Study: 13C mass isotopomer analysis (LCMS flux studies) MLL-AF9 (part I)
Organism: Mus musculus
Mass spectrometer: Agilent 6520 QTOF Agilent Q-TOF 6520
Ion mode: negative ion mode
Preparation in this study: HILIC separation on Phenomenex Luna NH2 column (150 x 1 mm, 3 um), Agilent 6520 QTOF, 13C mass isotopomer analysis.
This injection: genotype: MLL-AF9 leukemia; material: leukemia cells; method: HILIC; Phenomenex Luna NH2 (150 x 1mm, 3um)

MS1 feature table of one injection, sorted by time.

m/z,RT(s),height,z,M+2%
306.070,99,1.3e3,-,-
141.016,100,4.7e3,-,-
197.806,100,3.7e3,-,-
195.809,100,3.3e3,-,-
503.268,100,2.2e3,-,-
136.934,100,1.8e3,-,-
488.258,100,1.3e3,-,-
470.254,101,2.8e3,-,-
580.258,101,2.6e3,1,-
199.804,101,2.3e3,-,-
489.272,101,2.0e3,-,-
723.478,101,1.4e3,-,-
469.218,102,2.1e3,-,-
472.252,103,2.8e3,-,-
487.280,104,3.4e3,-,-
648.265,104,2.7e3,-,-
636.220,104,1.7e3,-,-
684.239,104,1.5e3,-,-
723.592,105,5.5e3,-,-
695.560,105,2.8e3,1,-
538.256,106,2.5e3,-,-
444.239,106,1.6e3,-,-
622.320,106,1.5e3,-,-
501.261,107,2.4e3,-,-
529.285,107,2.3e3,-,-
448.200,107,1.4e3,-,-
344.171,107,1.4e3,-,-
471.255,108,4.6e3,-,-
443.231,108,2.2e3,-,-
531.291,108,1.8e3,-,-
488.269,108,1.7e3,-,-
502.264,108,1.5e3,-,-
358.157,108,1.4e3,-,-
289.216,108,1.4e3,-,-
486.254,108,1.3e3,-,-
722.597,108,1.3e3,-,-
698.319,108,1.3e3,-,-
569.367,108,1.2e3,-,-
374.252,109,3.2e3,-,-
621.321,109,3.0e3,-,-
221.154,109,2.6e3,-,-
571.314,109,2.5e3,-,-
517.270,109,2.3e3,-,-
199.133,109,2.0e3,-,-
608.296,109,1.9e3,-,-
487.366,109,1.6e3,-,-
453.167,109,1.6e3,-,-
133.056,109,1.4e3,-,-
661.362,109,1.4e3,-,-
345.176,109,1.4e3,-,-
675.295,109,1.2e3,-,-
343.169,110,4.6e3,-,-
519.109,110,4.6e3,-,-
313.082,110,3.5e3,-,-
374.246,110,3.1e3,-,-
441.285,110,2.7e3,-,-
498.255,110,2.7e3,-,-
361.260,110,2.4e3,-,-
521.107,110,2.3e3,1,-
496.257,110,2.2e3,-,-
461.115,110,2.2e3,-,-
477.345,110,2.1e3,-,-
256.058,110,1.9e3,-,-
608.289,110,1.9e3,-,-
500.252,110,1.7e3,-,-
572.315,110,1.6e3,-,-
303.072,110,1.4e3,-,-
665.314,110,1.3e3,-,-
545.281,110,1.3e3,-,-
577.324,110,1.3e3,-,-
543.290,110,1.3e3,-,-
463.324,111,4.4e3,-,-
427.304,111,4.2e3,-,-
585.341,111,4.0e3,1,-
387.274,111,3.8e3,-,-
371.277,111,3.5e3,-,-
299.257,111,3.0e3,-,-
385.256,111,2.3e3,-,-
388.288,111,2.3e3,-,-
369.245,111,2.2e3,-,-
479.343,111,2.0e3,-,-
460.327,111,1.9e3,-,-
579.344,111,1.7e3,-,-
462.346,111,1.6e3,-,-
667.308,111,1.3e3,-,-
622.332,111,1.3e3,-,-
535.122,111,1.3e3,-,-
557.310,111,1.2e3,-,-
265.108,112,2.3e3,-,-
609.288,112,2.1e3,-,-
533.127,112,2.0e3,-,-
381.249,112,1.9e3,-,-
412.338,112,1.9e3,-,-
711.312,112,1.9e3,1,-
145.049,112,1.7e3,-,-
363.232,112,1.4e3,-,-
558.321,112,1.4e3,-,-
681.526,112,1.2e3,-,-
362.263,112,1.2e3,-,-
375.277,113,5.3e3,1,-
607.287,113,4.3e3,-,-
451.316,113,3.5e3,-,-
279.123,113,2.5e3,-,-
373.286,113,2.4e3,-,-
315.289,113,2.3e3,-,-
437.137,113,2.2e3,-,-
556.323,113,2.1e3,-,-
333.226,113,1.8e3,-,-
279.232,113,1.7e3,-,-
511.268,113,1.6e3,-,-
372.286,113,1.5e3,-,-
115.040,113,1.4e3,-,-
530.298,114,4.5e3,1,43
771.503,114,3.9e3,1,-
219.174,114,2.9e3,-,-
406.302,114,2.8e3,-,-
556.317,114,2.3e3,-,-
459.207,114,2.2e3,-,-
385.166,114,1.7e3,-,-
478.337,114,1.6e3,-,-
558.328,114,1.2e3,-,-
314.080,114,1.2e3,-,-
743.473,115,5.5e3,1,-
281.247,115,4.8e3,1,-
554.340,115,3.9e3,-,-
724.593,115,2.7e3,-,-
242.176,115,2.5e3,-,-
580.349,115,2.4e3,-,-
269.247,115,2.4e3,-,-
480.310,115,2.0e3,-,-
324.230,115,1.7e3,-,-
341.303,115,1.5e3,-,-
452.310,115,1.3e3,-,-
135.044,115,1.3e3,-,-
510.350,115,1.2e3,-,-
699.467,115,1.2e3,-,-
723.478,116,4.2e3,2,-
581.350,116,1.7e3,-,-
425.152,116,1.7e3,-,-
150.932,116,1.4e3,-,-
225.149,117,1.4e3,-,-
297.044,117,1.3e3,-,-
401.322,118,4.2e3,-,-
539.319,118,3.6e3,1,-
479.354,118,3.1e3,-,-
489.343,118,3.0e3,-,-
475.363,118,2.9e3,-,-
509.354,118,2.1e3,-,-
373.296,118,1.7e3,-,-
535.381,118,1.7e3,-,-
297.049,118,1.4e3,-,-
665.299,118,1.3e3,-,-
400.308,118,1.2e3,-,-
461.356,119,5.0e3,1,-
336.325,119,4.6e3,1,-
794.308,119,2.5e3,-,-
170.027,119,2.0e3,-,-
519.351,119,1.3e3,-,-
765.398,120,3.7e3,1,60
515.424,120,2.2e3,-,-
132.995,120,2.0e3,-,-
900.680,120,1.8e3,-,-
599.515,120,1.3e3,-,-
563.392,120,1.3e3,-,-
934.719,120,1.2e3,-,-
729.424,121,4.1e3,1,27
896.016,121,4.1e3,-,-
392.282,121,2.7e3,-,-
211.080,121,2.1e3,-,-
478.356,121,2.1e3,-,-
483.354,121,2.0e3,1,-
613.360,122,5.8e3,1,-
165.040,122,5.2e3,-,-
477.359,122,4.4e3,-,-
411.258,122,4.4e3,-,-
289.086,122,3.9e3,1,-
793.307,122,3.7e3,-,-
712.460,122,2.3e3,-,-
718.598,122,1.5e3,-,-
569.372,122,1.5e3,-,-
412.336,122,1.4e3,-,-
910.705,122,1.4e3,-,-
909.701,122,1.4e3,-,-
525.149,122,1.2e3,-,-
895.684,123,6.2e3,1,-
711.448,123,4.9e3,-,-
379.260,123,4.5e3,1,-
388.828,123,1.6e3,-,-
757.554,123,1.4e3,1,-
795.306,123,1.3e3,-,-
863.667,124,4.7e3,1,28
457.226,124,4.7e3,1,-
377.296,124,2.8e3,-,-
877.677,124,2.0e3,1,-
682.523,124,1.8e3,-,-
862.687,124,1.5e3,-,-
908.697,124,1.4e3,-,-
388.148,124,1.4e3,-,-
743.625,125,2.5e3,-,-
600.369,125,2.2e3,-,-
